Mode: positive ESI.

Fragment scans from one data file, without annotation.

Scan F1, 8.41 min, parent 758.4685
758.469 | 100

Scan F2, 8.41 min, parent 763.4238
763.424 | 100

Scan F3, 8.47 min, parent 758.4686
758.469 | 100

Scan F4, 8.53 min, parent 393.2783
393.279 | 100

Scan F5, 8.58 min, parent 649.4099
649.410 | 100

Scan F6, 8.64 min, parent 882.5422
882.542 | 100

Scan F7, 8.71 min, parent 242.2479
242.248 | 100

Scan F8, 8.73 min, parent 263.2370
263.237 | 100

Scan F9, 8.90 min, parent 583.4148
583.415 | 100

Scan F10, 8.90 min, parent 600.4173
599.410 | 25 / 600.417 | 100

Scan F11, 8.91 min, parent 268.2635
268.264 | 100

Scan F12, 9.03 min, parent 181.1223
181.122 | 100

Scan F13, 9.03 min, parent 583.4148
583.415 | 100

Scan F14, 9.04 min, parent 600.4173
599.409 | 26 / 600.417 | 100

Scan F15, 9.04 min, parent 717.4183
717.418 | 100

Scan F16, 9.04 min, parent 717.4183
64.054 | 11 / 67.055 | 14 / 73.029 | 14 / 74.103 | 19 /
91.040 | 11 / 93.070 | 14 / 310.935 | 15 / 439.197 | 15 /
519.292 | 22 / 717.418 | 100

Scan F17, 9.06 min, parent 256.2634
256.263 | 100

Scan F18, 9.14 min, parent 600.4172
600.417 | 100

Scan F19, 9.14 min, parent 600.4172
107.086 | 35 / 119.086 | 40 / 157.101 | 51 / 171.118 | 34 /
195.117 | 34 / 197.133 | 35 / 203.859 | 31 / 221.154 | 100 /
237.148 | 53 / 299.200 | 32 / 303.196 | 55 / 325.217 | 46 /
352.241 | 82 / 388.409 | 32 / 406.349 | 41 / 507.345 | 40 /
513.134 | 43 / 600.416 | 73

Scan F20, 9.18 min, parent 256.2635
256.264 | 100

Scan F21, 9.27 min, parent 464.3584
464.359 | 100

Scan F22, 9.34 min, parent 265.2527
265.253 | 100

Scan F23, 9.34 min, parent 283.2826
282.280 | 100 / 283.283 | 20

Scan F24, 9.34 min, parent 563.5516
563.552 | 100

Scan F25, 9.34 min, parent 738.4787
738.480 | 100

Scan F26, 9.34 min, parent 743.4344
743.435 | 100

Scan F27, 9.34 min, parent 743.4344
61.029 | 17 / 74.103 | 10 / 81.071 | 23 / 85.029 | 22 /
91.040 | 11 / 91.055 | 11 / 93.071 | 19 / 95.086 | 19 /
97.029 | 14 / 105.071 | 12 / 222.979 | 9 / 336.661 | 10 /
465.206 | 11 / 519.293 | 15 / 645.798 | 9 / 743.436 | 100

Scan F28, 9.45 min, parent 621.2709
621.271 | 100

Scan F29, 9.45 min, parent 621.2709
69.030 | 6 / 122.123 | 5 / 323.244 | 4 / 341.303 | 4 /
447.220 | 6 / 533.258 | 9 / 561.252 | 29 / 593.275 | 5 /
621.271 | 100

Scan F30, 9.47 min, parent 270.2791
270.279 | 100

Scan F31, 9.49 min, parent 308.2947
308.295 | 100

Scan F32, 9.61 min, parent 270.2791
270.279 | 100

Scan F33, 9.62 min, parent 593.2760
593.276 | 100

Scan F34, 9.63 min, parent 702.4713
702.471 | 100

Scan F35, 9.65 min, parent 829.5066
829.507 | 100

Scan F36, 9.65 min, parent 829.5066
61.029 | 30 / 73.100 | 58 / 86.985 | 30 / 184.073 | 27 /
199.051 | 28 / 275.311 | 26 / 319.172 | 26 / 333.201 | 34 /
347.197 | 26 / 348.675 | 24 / 519.292 | 50 / 537.700 | 30 /
630.098 | 28 / 829.501 | 100

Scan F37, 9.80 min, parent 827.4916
827.492 | 100

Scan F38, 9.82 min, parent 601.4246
599.410 | 11 / 601.425 | 100

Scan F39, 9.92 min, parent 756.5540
756.554 | 100

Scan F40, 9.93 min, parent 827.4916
827.492 | 100

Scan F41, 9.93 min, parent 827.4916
69.034 | 14 / 74.093 | 19 / 77.049 | 15 / 85.029 | 21 /
91.055 | 21 / 93.071 | 19 / 133.876 | 13 / 196.982 | 15 /
827.493 | 100

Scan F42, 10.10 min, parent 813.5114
813.512 | 100

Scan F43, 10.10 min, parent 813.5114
87.937 | 30 / 93.070 | 35 / 229.129 | 31 / 404.886 | 27 /
519.288 | 38 / 813.509 | 100

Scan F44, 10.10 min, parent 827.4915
827.492 | 100

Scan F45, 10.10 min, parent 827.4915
73.029 | 57 / 74.093 | 39 / 81.070 | 52 / 85.029 | 31 /
151.882 | 26 / 164.156 | 28 / 254.237 | 31 / 274.191 | 29 /
331.188 | 38 / 397.051 | 32 / 461.858 | 28 / 496.153 | 33 /
519.291 | 32 / 740.200 | 34 / 827.484 | 100

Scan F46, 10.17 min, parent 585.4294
583.415 | 34 / 585.429 | 100

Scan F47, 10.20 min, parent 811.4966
811.497 | 100

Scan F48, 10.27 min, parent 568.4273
567.420 | 45 / 568.427 | 100

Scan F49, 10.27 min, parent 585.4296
585.430 | 100

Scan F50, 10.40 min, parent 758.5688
758.569 | 100

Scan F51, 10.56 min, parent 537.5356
537.536 | 100

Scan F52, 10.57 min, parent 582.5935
582.593 | 100

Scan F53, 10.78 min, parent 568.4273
567.420 | 21 / 568.427 | 100

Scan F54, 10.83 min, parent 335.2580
335.258 | 100

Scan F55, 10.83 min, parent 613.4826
613.483 | 100

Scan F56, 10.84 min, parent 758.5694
758.569 | 100

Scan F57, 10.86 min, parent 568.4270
567.420 | 39 / 568.427 | 100

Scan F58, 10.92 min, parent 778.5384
778.538 | 100

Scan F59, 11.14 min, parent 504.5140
504.514 | 100

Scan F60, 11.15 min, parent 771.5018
771.501 | 100

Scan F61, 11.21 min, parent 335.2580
335.258 | 100

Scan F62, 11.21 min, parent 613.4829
613.483 | 100

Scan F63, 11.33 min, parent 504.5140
504.514 | 100

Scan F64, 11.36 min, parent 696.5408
696.541 | 100

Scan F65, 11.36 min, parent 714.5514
714.551 | 100

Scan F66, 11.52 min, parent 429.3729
429.373 | 100

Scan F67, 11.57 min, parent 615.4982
615.498 | 100

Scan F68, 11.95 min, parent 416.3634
415.357 | 100 / 416.363 | 77

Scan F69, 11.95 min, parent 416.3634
150.068 | 21 / 151.076 | 99 / 152.080 | 11 / 164.083 | 4 /
177.091 | 6 / 191.107 | 24 / 416.365 | 100

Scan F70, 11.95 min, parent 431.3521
431.352 | 100
